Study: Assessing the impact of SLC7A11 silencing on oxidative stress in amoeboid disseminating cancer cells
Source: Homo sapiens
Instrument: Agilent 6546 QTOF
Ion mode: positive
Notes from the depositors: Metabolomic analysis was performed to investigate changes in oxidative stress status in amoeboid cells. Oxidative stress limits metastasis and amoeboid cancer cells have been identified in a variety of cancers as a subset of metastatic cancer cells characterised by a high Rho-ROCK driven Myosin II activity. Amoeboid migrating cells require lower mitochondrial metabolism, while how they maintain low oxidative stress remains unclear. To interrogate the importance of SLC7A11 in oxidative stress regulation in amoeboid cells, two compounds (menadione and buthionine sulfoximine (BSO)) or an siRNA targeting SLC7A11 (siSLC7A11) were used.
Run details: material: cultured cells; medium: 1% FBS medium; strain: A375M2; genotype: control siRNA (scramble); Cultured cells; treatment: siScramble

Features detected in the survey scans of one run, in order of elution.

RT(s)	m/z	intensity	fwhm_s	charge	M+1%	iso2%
431	279.105	7.3e3	3	-	-	-
431	256.164	7.2e3	15	-	-	-
431	282.138	5.8e3	7	-	-	-
432	155.081	1.3e4	19	-	-	-
432	194.117	4.7e3	13	-	-	-
433	239.102	1.5e4	8	-	-	-
433	316.112	7.1e3	11	1	31	-
433	338.094	4.5e3	9	-	-	-
434	355.142	2.4e4	13	-	-	-
434	311.152	1.1e4	13	-	-	-
434	557.093	6.0e3	13	-	-	-
436	190.107	8.2e3	5	-	-	-
437	182.057	2.2e4	5	-	-	-
437	401.212	1.0e4	8	1	18	-
439	289.076	1.4e4	8	-	-	-
439	159.064	9.1e3	6	-	-	-
439	481.003	8.7e3	5	-	-	-
439	313.222	7.8e3	5	-	-	-
439	377.124	6.0e3	13	-	-	-
439	239.033	5.5e3	11	-	-	-
439	656.962	4.9e3	12	-	-	-
439	139.086	4.5e3	12	-	-	-
440	459.022	1.9e4	11	-	-	-
440	249.134	1.8e4	9	-	-	-
440	183.112	1.6e4	10	1	18	-
440	328.197	1.2e4	6	1	20	-
440	318.964	9.4e3	11	-	-	-
440	634.985	7.7e3	10	-	-	-
440	157.096	7.7e3	13	-	-	-
440	356.145	6.9e3	4	-	-	-
440	656.968	6.1e3	9	-	-	-
441	197.128	1.0e4	7	-	-	-
441	213.085	7.0e3	7	-	-	-
441	242.099	4.7e3	13	-	-	-
442	508.999	1.0e4	8	-	-	-
442	327.115	5.2e3	6	-	-	-
443	487.017	2.4e4	6	1	16	-
443	213.122	2.2e4	11	1	17	-
443	296.092	1.6e4	6	-	-	-
443	110.059	1.5e4	23	-	-	-
